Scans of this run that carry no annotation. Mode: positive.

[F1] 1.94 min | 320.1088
strong (>30%): 57.070 89.060
medium (5-30%): 197.949 198.794 302.096 86.098 162.056 199.939
weak (<5%): 52.046 86.118

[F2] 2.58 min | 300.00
strong (>30%): 100.115 136.044 170.123 136.082
medium (5-30%): 92.061 181.087 170.218

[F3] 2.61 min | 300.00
strong (>30%): 60.084 100.118 133.091 103.047 69.068 70.075
medium (5-30%): 89.061 130.079 161.092 151.150 193.194 195.001 134.023 133.124 235.163 179.190 270.947 283.202 161.142 89.091

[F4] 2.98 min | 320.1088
strong (>30%): 302.099 88.078
medium (5-30%): 164.096 302.183 180.817 303.244 88.121 303.069 303.276 200.033
weak (<5%): 304.172 284.101 208.075

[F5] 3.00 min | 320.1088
strong (>30%): 320.107 302.101
medium (5-30%): 256.097 162.067 192.039 149.068 135.049 284.096
weak (<5%): 45.035 257.066 190.058 274.103 170.058 254.066 227.095 166.065 150.049 174.066 302.260 167.028 301.758 302.724 303.092 151.035

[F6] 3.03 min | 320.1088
strong (>30%): 320.111 302.101
medium (5-30%): 284.090 60.058
weak (<5%): 238.086 146.073 200.049 174.069 180.078 274.103 193.078 138.053 302.257 256.088 119.055 209.084 164.080 110.063 303.087 151.034 218.061 136.050

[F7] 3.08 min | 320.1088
strong (>30%): 320.112 302.100
medium (5-30%): 284.089 162.068
weak (<5%): 303.108 256.098 107.049 192.088 109.029 60.058 136.087 302.254 209.081 174.070 161.052 272.104 43.031 266.080 242.066 123.043 177.028

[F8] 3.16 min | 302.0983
strong (>30%): 302.094 95.010
medium (5-30%): 72.079 232.132 287.245 96.072 95.061

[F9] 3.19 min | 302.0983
strong (>30%): 302.100 96.080 285.161 124.051 150.063
medium (5-30%): 200.110 238.076 256.091 150.092 285.220 238.111 156.862
weak (<5%): 124.108

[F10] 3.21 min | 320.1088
strong (>30%): 320.111 302.100
medium (5-30%): 162.066 284.088 256.090 95.050
weak (<5%): 45.037 80.050 178.057 191.058 94.040 174.065 226.080 266.091 127.054 135.051 163.052 303.110 302.256 161.063 167.032 88.047 260.080 255.052 195.037 149.058

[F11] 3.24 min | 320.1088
strong (>30%): 320.110 302.098
medium (5-30%): 162.066 284.090 134.072 77.044 81.032 172.045 142.050
weak (<5%): 181.093 135.040 174.060 256.095 303.338 232.078 302.249 81.058 124.121 95.058 163.066 302.294 302.806 177.147 266.078

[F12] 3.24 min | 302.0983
strong (>30%): 302.101 115.078
medium (5-30%): 162.067 100.037 164.081 93.068 196.117 93.093
weak (<5%): 218.895 133.913

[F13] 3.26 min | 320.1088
strong (>30%): 320.110 302.103
medium (5-30%): 284.086 200.040 196.074
weak (<5%): 163.027 148.088 174.065 162.080 228.109 226.077 256.101 274.113 302.215 302.260 275.105 194.048 125.036 302.351 302.304 100.037

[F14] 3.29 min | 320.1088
strong (>30%): 320.112
medium (5-30%): 302.106 256.080 162.067 139.069 161.056 178.060
weak (<5%): 284.098 134.072 58.073 238.088 62.984 256.226 161.101 162.155

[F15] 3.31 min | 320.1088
strong (>30%): 320.111 302.100
medium (5-30%): 284.090 130.081 180.074 173.061 45.032 178.051 162.061 71.085 125.035 303.100
weak (<5%): 107.013 306.343 302.254

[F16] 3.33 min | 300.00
strong (>30%): 87.046 88.023 296.301 207.033
medium (5-30%): 147.097 109.100 149.060 210.169 268.251 206.951 268.296 297.970 271.054

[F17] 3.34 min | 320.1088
strong (>30%): 302.098
medium (5-30%): 303.106 60.055 192.064 254.074 71.087 163.069 282.222 200.040 311.070 302.209
weak (<5%): 192.135 240.758

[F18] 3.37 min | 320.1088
strong (>30%): 302.103 195.065 162.065
medium (5-30%): 284.091 60.055 107.069 302.211 302.264
weak (<5%): 162.182 162.153

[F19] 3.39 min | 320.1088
strong (>30%): 302.106 107.131
medium (5-30%): 107.058 71.090 57.070 226.102 140.933

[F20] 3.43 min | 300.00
strong (>30%): 271.053 69.069 46.071 133.105 43.018
medium (5-30%): 89.064 273.049 109.096 146.071 276.266 138.116 135.051 145.096 164.132 253.049 234.009
weak (<5%): 234.064 273.911

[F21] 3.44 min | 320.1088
strong (>30%): 302.103 71.089
medium (5-30%): 302.194 235.143 155.118

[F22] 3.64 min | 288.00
strong (>30%): 106.085 70.070 102.087 57.071 270.286 44.050 71.085 43.058 88.079
medium (5-30%): 244.266 270.975

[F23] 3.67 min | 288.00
strong (>30%): 57.073 70.067 88.077 106.087 42.036
medium (5-30%): 102.092 43.052 88.125
weak (<5%): 272.278

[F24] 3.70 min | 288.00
strong (>30%): 70.068 57.073 88.074 106.088 85.104 71.085
medium (5-30%): 41.038 55.057 44.049 43.055 270.280 42.034
weak (<5%): 89.021

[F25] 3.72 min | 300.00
strong (>30%): 95.086 272.943 90.977 86.096 269.117 121.106 100.860
medium (5-30%): 270.271 110.128 262.840 270.330 109.923 273.088

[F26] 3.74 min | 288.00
strong (>30%): 88.079 43.055 57.070 270.285
medium (5-30%): 71.085 70.066 106.085 164.140 188.157

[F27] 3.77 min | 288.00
strong (>30%): 57.071 70.066 106.086 71.084 43.054
medium (5-30%): 88.077 42.036 89.079 270.267
weak (<5%): 62.056 42.055

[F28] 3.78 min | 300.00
strong (>30%): 149.132 133.103 188.005 57.076
medium (5-30%): 103.036 59.048 149.196 249.274

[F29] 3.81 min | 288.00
strong (>30%): 106.083 88.076 71.090 43.020 70.066 43.055 60.046 57.072
medium (5-30%): 44.052 244.263 85.102 270.279
weak (<5%): 41.044

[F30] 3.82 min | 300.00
strong (>30%): 106.086 57.069 280.046 268.254 88.074 97.071 267.201 252.153
medium (5-30%): 87.053 296.995 298.334 268.300 298.023

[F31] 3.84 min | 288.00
strong (>30%): 106.084 70.065 71.085 91.052
medium (5-30%): 102.091 228.137 57.072 43.056 60.045 70.103 228.200

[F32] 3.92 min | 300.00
strong (>30%): 226.217 84.086 60.081 71.081 153.154 235.114
medium (5-30%): 161.093 133.086 57.070 153.181 95.083 135.059

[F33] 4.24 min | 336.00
strong (>30%): 45.034 43.057
medium (5-30%): 57.068
weak (<5%): 225.207

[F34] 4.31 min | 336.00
strong (>30%): 43.058 45.036 148.123
medium (5-30%): 45.075

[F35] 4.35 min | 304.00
strong (>30%): 58.067 91.056
medium (5-30%): 212.247
weak (<5%): 93.061

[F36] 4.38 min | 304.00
strong (>30%): 91.054 58.065
medium (5-30%): 212.255 81.070 90.970
weak (<5%): 91.122

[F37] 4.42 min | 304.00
strong (>30%): 58.070 91.058
medium (5-30%): 50.997
weak (<5%): 212.245

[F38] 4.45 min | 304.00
strong (>30%): 58.066 91.055 67.056
medium (5-30%): 212.237 212.899 91.107

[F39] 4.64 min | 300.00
strong (>30%): 100.109 231.211
medium (5-30%): 268.264 125.101 135.049 69.065 109.097 59.056 125.137 121.110
weak (<5%): 206.100

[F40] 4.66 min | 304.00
strong (>30%): 91.053 119.048
medium (5-30%): 58.065 119.143
weak (<5%): 111.854

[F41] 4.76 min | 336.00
strong (>30%): 71.090 83.091
medium (5-30%): 71.148 83.194 83.171 71.188

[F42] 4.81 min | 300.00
strong (>30%): 69.075 123.114 280.274 138.056 85.030 135.110 109.100 100.117
medium (5-30%): 100.087

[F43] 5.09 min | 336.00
strong (>30%): 45.033 57.070
medium (5-30%): 89.067 71.093

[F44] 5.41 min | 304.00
strong (>30%): 91.053 212.235 43.052
medium (5-30%): 158.080 51.928

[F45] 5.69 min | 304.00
strong (>30%): 91.055
medium (5-30%): 45.033 59.066
weak (<5%): 111.122 212.231 283.088

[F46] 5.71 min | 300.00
strong (>30%): 97.104 57.073 55.053 81.074
medium (5-30%): 100.119 297.001 137.124

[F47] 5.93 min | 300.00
strong (>30%): 100.113 151.153 86.063 69.072 150.134 46.068
medium (5-30%): 43.018 136.114 109.053 118.888 57.040 121.098 150.170 179.149 43.039 248.108 254.059

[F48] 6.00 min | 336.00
strong (>30%): 89.061 43.058
medium (5-30%): 81.074 89.146
weak (<5%): 254.422

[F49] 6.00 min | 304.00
strong (>30%): 58.067
medium (5-30%): 251.136 212.242 91.058
weak (<5%): 134.066

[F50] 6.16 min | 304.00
strong (>30%): 91.053 45.034 212.249
medium (5-30%): 144.080 58.068
weak (<5%): 144.127

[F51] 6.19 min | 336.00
strong (>30%): 71.089 85.099 57.074 45.036
medium (5-30%): 107.064 89.061

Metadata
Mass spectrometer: 6520 Quadrupole Time-of-Flight LC/MS
Study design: Skin extracts of the poison frog Colostethus imbricolus were analysed by LC-QTOF on an SB-CN column to test for tetrodotoxin (TTX) and its analogues, using a TTX standard as reference. Runs cover pooled skins, arm and leg sections of one frog, and TTX standards with two gradient methods.
This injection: run type: standard; material: tetrodotoxin standard
Study: Colostethus imbricolus - SBCN column
Tags: TTX, Dendrobatoidea, Poison frogs, Alkaloids
